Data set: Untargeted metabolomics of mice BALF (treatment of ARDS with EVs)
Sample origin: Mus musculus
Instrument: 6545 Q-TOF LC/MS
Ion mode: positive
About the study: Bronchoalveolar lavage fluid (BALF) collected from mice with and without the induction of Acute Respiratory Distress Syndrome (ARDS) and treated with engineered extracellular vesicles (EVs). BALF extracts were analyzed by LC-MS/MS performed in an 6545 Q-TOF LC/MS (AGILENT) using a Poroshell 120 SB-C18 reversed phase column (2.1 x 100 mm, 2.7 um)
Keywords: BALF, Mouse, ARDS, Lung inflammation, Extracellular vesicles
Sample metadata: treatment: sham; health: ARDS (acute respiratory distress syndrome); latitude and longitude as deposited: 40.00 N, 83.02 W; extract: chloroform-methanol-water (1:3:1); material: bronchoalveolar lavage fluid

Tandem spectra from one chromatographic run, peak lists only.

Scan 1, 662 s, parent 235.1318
(235.1288,100)
(188.9469,62)
(216.9422,45)
(114.9485,43)
(84.9601,35)
(105.0667,33)
(187.9450,31)
(126.9447,30)
(176.9130,24)
(203.0579,20)
(205.0338,19)
(217.9393,17)
(202.9315,17)
(127.0056,14)
(88.9513,14)
(179.0712,11)
(158.9007,10)
(173.0951,8)

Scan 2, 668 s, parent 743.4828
(743.4837,100)
(723.4773,43)
(685.4557,8)
(703.4706,8)
(724.4719,6)
(192.1367,6)
(705.4747,5)
(152.0753,4)
(717.4649,4)
(267.1557,3)
(725.4753,3)
(478.3050,3)
(317.1712,3)
(680.5107,2)
(533.9148,2)
(476.3201,2)
(702.4843,2)
(141.0878,2)

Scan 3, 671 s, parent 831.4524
(717.4632,100)
(739.4430,58)
(831.4547,13)
(763.4705,13)
(701.4823,11)
(718.4551,9)
(265.1435,9)
(785.4446,9)
(319.8617,8)
(184.1159,8)
(141.0885,8)
(733.4328,7)
(688.4294,7)
(183.1175,7)
(740.4424,7)
(127.0753,6)
(95.0851,6)
(247.1307,5)

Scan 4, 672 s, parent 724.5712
(679.5132,100)
(661.5045,11)
(680.5175,8)
(704.4731,5)
(81.0333,4)
(209.1661,2)
(336.2271,2)
(411.2288,2)
(331.9538,2)
(219.1334,2)
(79.0558,2)
(169.1001,2)
(474.2828,2)
(562.3981,2)
(349.2244,2)
(686.4556,2)
(700.8158,2)
(679.6728,1)

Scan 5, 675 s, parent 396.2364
(362.2424,100)
(362.7474,68)
(373.2346,31)
(363.7308,17)
(378.2093,17)
(324.2026,16)
(221.1411,11)
(364.7176,11)
(361.2272,10)
(308.6749,10)
(227.1798,10)
(330.0277,9)
(351.2195,9)
(361.7312,8)
(371.2007,6)
(313.9030,6)
(332.9675,6)
(364.2311,6)

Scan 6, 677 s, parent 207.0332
(175.0060,100)
(142.9830,37)
(161.0390,29)
(131.0137,28)
(84.9602,28)
(161.0742,24)
(108.9521,21)
(189.1244,21)
(98.9761,19)
(108.0323,17)
(188.9695,15)
(162.8949,13)
(87.0219,11)
(71.0838,9)
(133.9492,8)
(100.9902,8)
(175.9783,4)
(143.0227,1)

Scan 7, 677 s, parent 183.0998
(173.0097,100)
(118.9632,98)
(88.9991,97)
(103.0106,97)
(136.9285,95)
(157.0327,69)
(88.9678,65)
(81.0716,64)
(151.0263,55)
(134.9243,50)
(141.0546,43)
(153.0118,37)
(73.0038,36)
(100.9530,32)
(123.0749,23)
(133.0219,15)
(164.9230,14)
(172.9717,10)

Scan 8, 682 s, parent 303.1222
(303.1216,100)
(172.1613,23)
(222.9060,14)
(64.9774,12)
(245.1404,9)
(207.9216,9)
(243.8912,8)
(239.1565,8)
(266.9153,8)
(252.9317,7)
(270.9272,7)
(220.8734,6)
(257.2331,6)
(224.9126,6)
(210.0752,4)
(141.1097,4)
(249.1374,3)
(256.9934,3)

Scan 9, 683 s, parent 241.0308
(95.0887,100)
(190.9449,95)
(176.9530,90)
(137.0928,74)
(155.1089,34)
(172.9270,32)
(148.9225,27)
(149.1335,27)
(178.9258,21)
(191.0062,19)
(190.9766,9)
(176.9949,6)
(178.9411,5)

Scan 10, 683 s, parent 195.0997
(84.9594,100)
(195.0963,29)
(169.8895,25)
(74.0110,21)
(130.9698,19)
(144.9625,17)
(176.9850,16)
(147.0193,13)
(131.0279,13)
(177.1291,10)
(86.0235,10)
(167.0771,6)
(177.0319,6)
(162.9830,3)
(118.9461,2)
(162.9350,2)
(169.9371,1)
(177.9337,1)

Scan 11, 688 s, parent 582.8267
(582.8278,100)
(570.6614,3)
(278.1400,2)
(67.0550,2)
(103.0394,2)
(486.3069,2)
(533.3245,1)
(560.2712,1)
(249.0668,1)

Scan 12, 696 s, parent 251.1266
(251.1258,100)
(93.0590,54)
(204.9521,34)
(184.9180,28)
(201.0338,26)
(187.9742,24)
(205.0031,23)
(205.9988,21)
(232.9090,20)
(96.9949,19)
(186.8266,17)
(113.0592,16)
(199.9249,15)
(158.9125,14)
(200.9268,14)
(200.8996,7)
(192.9366,7)
(135.1152,7)

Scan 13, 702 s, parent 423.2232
(423.2278,100)
(417.9144,8)
(345.3040,5)
(391.1746,4)
(418.2377,4)
(418.1417,4)
(358.8177,3)
(415.0984,2)
(413.8131,1)
(392.0042,1)
(405.0966,1)
(249.0539,1)
(219.0532,1)
(265.1348,1)

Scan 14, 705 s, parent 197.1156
(178.9046,100)
(113.0624,63)
(197.1116,61)
(133.0276,53)
(164.9461,31)
(149.0176,30)
(141.0515,27)
(153.1111,21)
(164.9766,19)
(160.9120,15)
(123.1188,12)

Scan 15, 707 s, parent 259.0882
(195.0702,100)
(84.9620,16)
(153.0908,13)
(213.0785,11)
(195.1374,8)
(180.9641,8)
(226.9476,7)
(153.0216,7)
(194.9054,7)
(241.0753,7)
(69.0329,7)
(176.8878,5)
(182.9057,5)
(147.0498,5)
(97.0324,5)
(209.0474,5)
(76.0371,5)
(111.0128,5)

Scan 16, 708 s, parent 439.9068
(82.0666,100)
(407.8604,98)
(177.1116,85)
(429.5015,72)
(430.2599,68)
(226.1151,55)
(424.9052,53)
(266.1441,52)
(241.1080,45)
(392.3914,44)
(375.8810,36)
(404.0536,32)
(265.1486,32)
(197.1114,31)
(398.0479,28)
(290.6786,28)
(88.0348,27)
(379.1708,22)

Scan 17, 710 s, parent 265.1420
(265.1409,100)
(80.0545,51)
(191.1032,32)
(84.9602,24)
(215.9375,23)
(170.8989,20)
(175.1131,19)
(234.1653,18)
(142.9852,18)
(184.0347,15)
(246.9852,15)
(170.9527,13)
(247.1291,8)
(214.8776,7)
(233.2360,5)
(216.9349,5)
(160.9885,4)
(172.2002,3)

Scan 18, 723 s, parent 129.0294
(129.0298,100)
(97.0043,26)
(84.9602,13)
(109.0244,7)
(100.9313,4)
(70.9798,4)
(126.9476,2)
(119.9607,2)
(56.9412,2)
(96.9368,1)
(69.0702,1)
(74.9503,1)
(97.0415,1)

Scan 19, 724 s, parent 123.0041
(123.0047,100)
(95.0099,76)
(90.9796,42)
(113.9707,12)
(97.9495,9)
(90.9031,9)
(104.9663,3)
(91.1077,1)
(95.0539,1)

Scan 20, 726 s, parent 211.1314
(211.1317,100)
(203.0843,5)
(155.0702,2)
(142.0772,1)

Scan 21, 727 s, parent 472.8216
(472.8206,100)
(463.3156,4)
(463.8205,3)
(307.0780,2)
(435.3324,2)
(210.1510,2)
(182.1532,2)
(356.1583,2)
(262.1687,2)
(100.1139,2)
(299.6889,1)
(464.3082,1)
(346.2125,1)
(327.8595,1)
(196.1296,1)
(332.2195,1)
(397.2064,1)
(89.0592,1)

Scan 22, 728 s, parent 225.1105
(168.9795,100)
(153.0555,98)
(160.9408,93)
(207.0440,44)
(161.0216,44)
(80.9446,40)
(69.0674,39)
(178.9969,35)
(83.0482,33)
(192.9426,32)
(193.0621,28)
(141.0017,24)
(192.9704,20)
(225.1078,16)
(147.0806,14)
(208.7675,10)
(84.9592,5)
(193.9710,4)

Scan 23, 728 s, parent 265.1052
(265.1058,100)
(142.9810,29)
(219.1012,26)
(200.9370,22)
(185.8926,20)
(237.0831,12)
(139.0443,12)
(247.9707,10)
(233.1667,6)
(206.8846,6)
(200.9735,6)
(219.1826,6)
(214.8567,4)
(122.9436,4)
(145.0580,2)
(171.0665,2)
(201.0277,1)

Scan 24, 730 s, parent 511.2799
(511.2795,100)
(496.9346,2)
(491.2957,2)
(261.1122,2)
(505.9620,2)
(479.1864,2)
(496.7948,2)
(215.0654,2)
(506.3671,1)
(504.9663,1)
(444.0965,1)
(493.2947,1)
(80.9495,1)
(485.2962,1)
(493.1514,1)

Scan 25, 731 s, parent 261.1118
(261.1096,100)
(56.9632,29)
(86.0939,22)
(167.0967,22)
(99.0772,20)
(164.9271,19)
(56.0203,16)
(228.9093,14)
(127.0230,13)
(57.0705,12)
(152.8686,12)
(187.1085,9)
(229.9341,9)
(224.9098,9)
(200.9637,7)
(69.0673,7)
(128.9839,6)
(95.0809,6)

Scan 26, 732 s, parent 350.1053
(350.1024,100)
(199.0942,14)
(155.0702,12)
(166.0594,6)
(282.8929,6)
(248.0700,6)
(257.0732,5)
(215.9080,4)
(318.1047,3)
(113.0556,3)
(210.9487,3)
(290.9078,3)
(206.1117,3)
(332.2126,3)
(292.1526,2)
(146.1062,2)
(344.3108,2)
(114.0887,2)

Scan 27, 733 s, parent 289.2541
(289.2544,100)
(273.9601,3)
(256.9015,3)
(272.8979,2)
(256.9500,2)
(257.8932,2)
(272.2364,1)
(252.8653,1)
(206.2197,1)
(256.8821,1)
(228.0591,1)
(257.0714,1)
(227.0516,1)

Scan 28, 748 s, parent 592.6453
(592.6448,100)
(577.3068,10)
(577.6375,6)
(577.9716,5)
(578.7397,4)
(547.5737,3)
(572.0058,3)
(90.9875,2)
(576.6532,2)
(586.6611,1)
(529.2944,1)
(578.3092,1)
(569.7549,1)
(555.9991,1)
(576.5038,1)
(578.8469,1)
(135.0780,1)
(569.2065,1)

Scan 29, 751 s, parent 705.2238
(261.0446,100)
(483.1339,54)
(409.0606,20)
(217.0538,8)
(97.0637,3)
(335.1186,3)
(93.0688,3)
(279.0478,2)
(204.9853,2)
(581.5041,2)
(588.5707,2)
(698.3415,2)
(79.0509,2)
(199.1114,2)
(343.2144,1)
(484.1373,1)
(564.3442,1)
(439.1468,1)

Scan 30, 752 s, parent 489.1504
(267.0616,100)
(149.0252,25)
(223.0716,13)
(210.9989,11)
(119.0454,10)
(341.1232,10)
(229.0099,8)
(297.1325,6)
(144.0755,5)
(211.1519,5)
(359.0129,4)
(285.0641,4)
(261.1092,4)
(268.0621,4)
(277.0309,4)
(62.9802,4)
(288.2077,3)
(167.0033,3)

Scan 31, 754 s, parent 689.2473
(467.1565,100)
(379.1773,90)
(393.0867,61)
(349.0932,53)
(275.1493,33)
(423.1600,24)
(294.1793,21)
(468.1651,21)
(578.4036,18)
(105.0323,18)
(95.0820,18)
(547.4396,17)
(59.0516,17)
(571.1411,14)
(285.1856,13)
(287.1808,12)
(596.3791,12)
(77.0348,12)

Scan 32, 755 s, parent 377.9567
(377.9576,100)
(371.9520,2)
(227.1788,1)
(343.1337,1)
(348.2782,1)
(371.4555,1)

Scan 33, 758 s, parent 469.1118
(469.1124,100)
(237.0759,16)
(89.0584,14)
(453.7321,11)
(367.7168,9)
(247.0792,8)
(460.7353,8)
(133.0822,7)
(431.1517,6)
(221.1430,5)
(67.0526,5)
(339.0818,4)
(321.1308,4)
(341.0227,4)
(251.1279,4)
(193.0869,4)
(404.9668,4)
(376.9239,4)

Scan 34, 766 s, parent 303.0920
(303.0921,100)
(271.1385,15)
(258.2278,4)
(271.0618,4)
(257.2184,3)
(257.0994,3)
(261.0375,3)
(285.0752,2)
(287.0033,2)
(270.9491,2)
(270.9207,1)
(247.1008,1)

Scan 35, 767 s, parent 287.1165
(255.0932,100)
(237.0791,85)
(142.0759,75)
(159.0787,72)
(55.0519,66)
(269.1026,63)
(150.0527,54)
(236.9309,49)
(197.0474,46)
(155.0825,42)
(138.9629,38)
(107.0844,34)
(84.9593,33)
(259.8439,32)
(208.9735,32)
(179.0757,31)
(116.9298,31)
(222.9159,29)

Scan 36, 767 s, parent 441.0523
(397.0245,100)
(441.0528,14)
(309.0061,13)
(353.0038,10)
(89.0611,10)
(385.2291,9)
(73.0257,7)
(267.1198,7)
(253.1075,6)
(160.9893,6)
(423.1859,6)
(349.8575,6)
(265.0169,6)
(159.9848,5)
(348.1178,5)
(204.9791,5)
(223.1241,5)
(247.0179,5)

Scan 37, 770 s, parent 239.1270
(84.9585,100)
(160.9451,48)
(60.0809,36)
(57.0689,31)
(171.0516,22)
(176.9256,20)
(70.9798,17)
(193.0989,16)
(59.0482,14)
(57.0776,10)
(165.8795,9)
(178.9494,8)
(84.9941,6)
(70.9983,2)

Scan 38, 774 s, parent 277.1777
(277.1765,100)
(245.1127,37)
(84.9596,20)
(198.9376,18)
(259.0341,18)
(207.0598,16)
(157.1195,16)
(188.8759,16)
(224.9100,16)
(244.9654,15)
(226.9089,15)
(122.0788,13)
(85.0663,13)
(221.0677,13)
(74.9288,13)
(198.9103,12)
(231.9825,10)
(199.8856,9)

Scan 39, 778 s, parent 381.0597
(136.9322,100)
(193.0449,89)
(233.0978,73)
(302.9865,72)
(301.9053,69)
(348.9723,68)
(381.0604,67)
(337.0158,66)
(145.1429,60)
(249.0394,58)
(348.9412,50)
(215.0301,45)
(151.1084,34)
(363.2614,32)
(349.0878,26)
(303.0035,17)
(307.0921,13)
(265.1405,13)

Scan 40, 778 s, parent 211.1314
(178.9568,100)
(84.9602,45)
(122.0363,36)
(192.9377,30)
(134.9671,27)
(149.0540,19)
(98.9796,13)
(164.9409,13)
(179.0902,12)
(107.0830,10)
(193.1587,8)
(160.9266,4)
(179.0201,2)

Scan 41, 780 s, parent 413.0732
(381.0483,100)
(337.0244,38)
(301.1429,14)
(293.0324,9)
(324.9789,8)
(98.9877,7)
(237.0036,7)
(399.0616,7)
(61.0296,6)
(259.0655,6)
(258.2596,6)
(249.0425,6)
(293.2005,6)
(144.0469,6)
(382.0574,5)
(262.2019,5)
(381.0042,5)
(71.0848,5)

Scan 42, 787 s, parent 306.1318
(306.1323,100)
(274.0995,23)
(273.9412,9)
(282.6920,5)
(275.1071,4)
(297.0667,3)
(273.0980,3)
(211.9226,2)
(274.8823,2)
(293.1736,2)
(175.1077,2)
(117.0737,2)
(257.9972,1)
(275.0832,1)
(88.9287,1)
(274.1852,1)

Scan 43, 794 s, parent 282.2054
(250.1779,100)
(264.1296,13)
(282.2061,11)
(238.1478,7)
(60.0791,7)
(251.1817,6)
(232.9179,4)
(265.1118,2)
(264.1917,2)
(231.9727,2)
(214.0170,2)
(250.8413,1)
(186.0204,1)

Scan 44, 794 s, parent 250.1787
(250.1820,100)
(155.0568,60)
(202.9346,51)
(213.9505,40)
(141.9704,34)
(170.9306,33)
(128.9651,31)
(169.9111,30)
(186.9160,29)
(172.9902,17)
(234.8196,8)
(155.9006,5)
(155.1201,3)

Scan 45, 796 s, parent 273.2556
(273.2560,100)
(228.1968,35)
(248.9056,6)
(95.0876,4)
(175.1490,4)
(223.0689,3)
(255.1923,3)
(241.1239,3)
(255.1611,2)
(228.8780,2)
(240.9351,1)
(228.2733,1)

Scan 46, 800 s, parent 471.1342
(425.1284,100)
(185.0128,79)
(471.1334,64)
(124.9923,48)
(245.0492,25)
(351.0760,18)
(98.9748,15)
(219.0320,14)
(233.0505,10)
(89.0614,9)
(263.0608,9)
(257.0533,8)
(102.0678,6)
(152.9876,6)
(426.1405,6)
(73.0300,6)
(221.0527,5)
(305.0659,5)

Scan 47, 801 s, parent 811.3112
(811.3137,100)
(425.1372,70)
(755.8425,3)
(650.9087,3)
(409.1529,2)
(618.2234,2)
(425.6546,1)
(426.1416,1)
(617.8245,1)
(453.1650,1)
(425.6901,1)

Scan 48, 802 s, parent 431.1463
(431.1461,100)
(414.1807,33)
(311.0882,28)
(105.0717,9)
(253.0793,6)
(409.1466,6)
(281.0706,5)
(413.0711,4)
(293.0758,4)
(225.0523,4)
(102.9964,4)
(414.9092,3)
(365.1989,3)
(251.0652,3)
(395.1740,3)
(225.2858,3)
(409.1723,3)
(263.0678,3)

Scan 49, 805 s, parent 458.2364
(105.0707,100)
(338.0970,19)
(218.0420,19)
(189.0433,17)
(89.0618,17)
(190.0090,17)
(250.0784,11)
(124.9981,10)
(233.0643,10)
(280.1679,9)
(162.0154,8)
(274.2761,8)
(275.1135,7)
(255.0198,7)
(382.2739,7)
(324.3011,7)
(277.0968,7)
(395.1512,6)

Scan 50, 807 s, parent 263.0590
(57.0709,100)
(190.8974,52)
(198.9383,46)
(214.0271,41)
(167.0887,38)
(198.9111,37)
(168.9801,36)
(173.0488,33)
(84.9587,33)
(157.8967,29)
(185.9590,26)
(199.1201,26)
(175.0801,22)
(193.9594,20)
(124.9944,20)
(227.1357,20)
(185.0736,14)
(203.0186,12)

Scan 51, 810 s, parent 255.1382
(255.1358,100)
(190.9390,66)
(190.9106,65)
(83.0868,61)
(57.0708,60)
(121.0986,57)
(199.1002,56)
(84.9601,49)
(112.9706,41)
(101.0093,38)
(204.8861,34)
(199.0723,33)
(128.9856,25)
(209.1508,25)
(186.9709,17)
(176.9577,16)
(156.0929,15)
(97.0633,15)

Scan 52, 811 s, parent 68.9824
(68.9981,100)
(69.0323,73)
(69.0586,5)

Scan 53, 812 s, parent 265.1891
(265.1904,100)
(233.0296,6)
(201.0041,5)
(200.9200,5)
(133.0855,3)
(233.0766,3)
(246.9585,2)
(215.0996,2)
(232.9596,2)
(177.1096,1)
(232.9869,1)
(247.2065,1)
(233.0921,1)
(203.9445,1)

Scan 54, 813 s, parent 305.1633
(129.0195,100)
(305.1670,49)
(242.9807,25)
(139.0052,21)
(57.0321,18)
(288.1587,18)
(84.9576,16)
(252.9403,15)
(286.9034,14)
(231.1283,13)
(198.8789,13)
(259.9499,12)
(223.1001,12)
(185.0830,12)
(249.0756,11)
(186.9272,11)
(109.1003,11)
(187.1499,11)

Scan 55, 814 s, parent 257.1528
(257.1512,100)
(157.1153,62)
(111.0472,55)
(244.0631,55)
(139.0591,50)
(165.1295,43)
(211.0645,43)
(192.9813,38)
(224.9103,33)
(193.9476,30)
(224.9735,29)
(192.9399,25)
(239.1621,25)
(163.1467,15)
(83.0192,11)
(226.9805,9)
(195.9843,8)
(137.0925,8)

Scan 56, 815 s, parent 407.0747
(100.1111,100)
(124.0806,96)
(399.3294,81)
(231.1423,73)
(219.1733,71)
(335.1682,66)
(123.0815,54)
(109.0977,52)
(361.1454,51)
(253.1034,47)
(349.1945,47)
(234.8850,44)
(303.2209,43)
(88.0487,38)
(375.2132,36)
(389.2337,34)
(80.0483,27)
(339.7883,26)

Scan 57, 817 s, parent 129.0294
(129.0305,100)
(97.0057,28)
(100.9325,15)
(84.9620,5)
(109.0228,3)
(127.1149,2)
(56.9413,2)
(96.8887,1)
(63.0594,1)
(120.9771,1)
(97.0564,1)

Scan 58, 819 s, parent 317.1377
(317.1366,100)
(281.2652,41)
(256.2644,29)
(253.1274,18)
(266.9267,12)
(285.0356,11)
(252.0174,11)
(137.0556,9)
(182.9568,9)
(113.0748,7)
(299.1522,7)
(106.0873,7)
(262.0660,6)
(252.8921,6)
(114.0739,6)
(300.2484,6)
(300.1922,6)
(139.1467,6)

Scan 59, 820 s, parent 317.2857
(317.2862,100)
(285.1520,2)
(299.1693,1)
(285.0797,1)
(300.9184,1)
(285.0967,1)
(284.9012,1)
(271.8392,1)
(285.0396,1)

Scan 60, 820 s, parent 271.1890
(271.1875,100)
(239.1119,37)
(200.9092,32)
(57.0681,29)
(224.9130,28)
(247.0795,24)
(188.9277,17)
(206.8888,15)
(95.0842,13)
(252.9021,11)
(220.9273,10)
(151.0750,6)
(200.9476,3)
(239.1896,1)

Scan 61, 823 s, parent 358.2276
(312.2225,100)
(358.2269,32)
(282.2115,12)
(310.2063,7)
(264.1652,4)
(289.9242,3)
(294.2167,3)
(141.0098,2)
(96.9979,2)
(126.0256,2)
(275.2808,1)
(312.9426,1)

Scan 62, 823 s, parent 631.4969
(358.2273,100)
(585.4927,12)
(312.2252,10)
(359.2319,3)
(89.0608,3)
(56.9632,2)
(280.2012,2)
(296.2571,2)
(114.0223,2)
(109.9914,2)
(166.0909,2)
(417.7983,2)
(593.4702,1)
(134.0876,1)
(613.4807,1)

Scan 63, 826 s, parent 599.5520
(282.2622,100)
(599.5549,92)
(326.2886,30)
(300.2816,10)
(283.2621,9)
(581.5256,5)
(256.2618,4)
(281.2623,4)
(325.2892,2)
(89.0577,2)
(289.1977,2)
(114.0696,2)
(301.2887,2)
(327.2720,2)
(73.0307,2)
(284.1410,1)
(553.2397,1)
(326.2114,1)

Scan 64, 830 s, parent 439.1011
(439.1054,100)
(207.0640,62)
(237.0783,44)
(152.1475,32)
(356.0832,31)
(210.9739,21)
(147.9131,20)
(372.9455,19)
(89.0566,17)
(347.1380,17)
(57.0707,16)
(129.9735,16)
(163.0415,16)
(294.1826,15)
(291.1212,14)
(256.8653,13)
(315.1364,13)
(124.9894,13)

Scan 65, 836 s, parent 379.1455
(84.9611,100)
(299.2605,62)
(333.1375,50)
(71.0842,40)
(277.0746,38)
(286.2718,33)
(135.1188,32)
(278.2005,28)
(271.1356,27)
(132.1017,26)
(289.1488,25)
(295.1919,24)
(121.0991,23)
(287.2738,21)
(251.1606,20)
(315.1266,18)
(314.8603,17)
(214.9138,17)

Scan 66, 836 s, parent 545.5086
(316.2667,100)
(298.2560,53)
(230.2498,12)
(527.4959,9)
(89.0589,5)
(375.1952,4)
(372.1823,4)
(282.2617,3)
(513.0729,3)
(242.2513,3)
(64.0062,3)
(146.0936,3)
(514.0773,3)
(80.0540,2)
(299.2607,2)
(526.2764,2)
(533.9471,2)
(315.2670,2)

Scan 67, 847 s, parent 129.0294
(97.0048,100)
(79.0125,15)
(95.0100,12)
(100.9324,11)
(56.9426,9)
(74.9317,8)
(68.9828,7)
(109.0211,7)
(76.9979,4)
(85.9599,4)
(83.0070,4)
(84.9561,3)
(56.9915,2)
(85.0137,2)
(97.0563,1)

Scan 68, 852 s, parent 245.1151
(84.9611,100)
(80.9493,78)
(198.9362,69)
(61.0114,66)
(226.9848,52)
(161.0589,25)
(83.0862,20)
(167.0242,17)
(180.1722,14)
(245.1118,7)
(61.0406,4)
(219.0950,3)

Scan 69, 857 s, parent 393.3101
(375.3023,100)
(393.3140,100)
(266.2509,21)
(357.2924,9)
(249.1817,8)
(305.2256,8)
(316.9606,6)
(119.0517,5)
(231.2041,5)
(95.0838,5)
(321.9274,4)
(315.0879,4)
(171.1134,4)
(82.9439,4)
(349.2395,4)
(376.2983,4)
(307.1932,3)
(309.1505,3)

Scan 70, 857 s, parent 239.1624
(239.1626,100)
(59.0500,46)
(111.0433,45)
(193.1245,32)
(174.9510,29)
(84.9613,17)
(174.9887,16)
(188.9457,5)
(221.0953,3)
(105.0939,2)

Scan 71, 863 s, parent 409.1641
(409.1642,100)
(108.0298,29)
(208.1006,17)
(237.0136,14)
(342.9079,14)
(358.8735,12)
(237.0504,10)
(317.8693,9)
(391.2985,9)
(266.1250,8)
(95.0814,7)
(214.9132,7)
(309.1669,7)
(90.0631,6)
(238.1131,6)
(285.1482,5)
(80.0534,5)
(293.1792,5)

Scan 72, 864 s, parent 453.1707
(453.1686,100)
(351.1638,23)
(407.2242,15)
(129.0524,11)
(267.0584,10)
(57.0709,10)
(239.0547,9)
(277.2251,9)
(71.0847,9)
(144.0786,8)
(319.0816,8)
(209.1613,5)
(324.1503,5)
(185.0131,5)
(275.0604,5)
(89.0633,4)
(215.0306,4)
(335.1256,4)

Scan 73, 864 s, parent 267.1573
(161.1308,100)
(267.1538,96)
(133.0800,85)
(67.0493,58)
(229.0405,52)
(249.1816,49)
(161.1428,37)
(181.0999,35)
(237.1365,25)
(249.1341,22)
(236.9439,16)
(193.0863,13)

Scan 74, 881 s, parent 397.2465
(397.2484,100)
(309.1926,54)
(243.1517,43)
(353.2205,39)
(265.1652,37)
(177.1120,31)
(221.1382,30)
(294.8503,24)
(279.8434,24)
(175.0956,16)
(235.8188,13)
(370.8268,13)
(280.1763,12)
(146.0915,11)
(89.0594,11)
(73.0272,9)
(331.2081,8)
(168.0785,8)
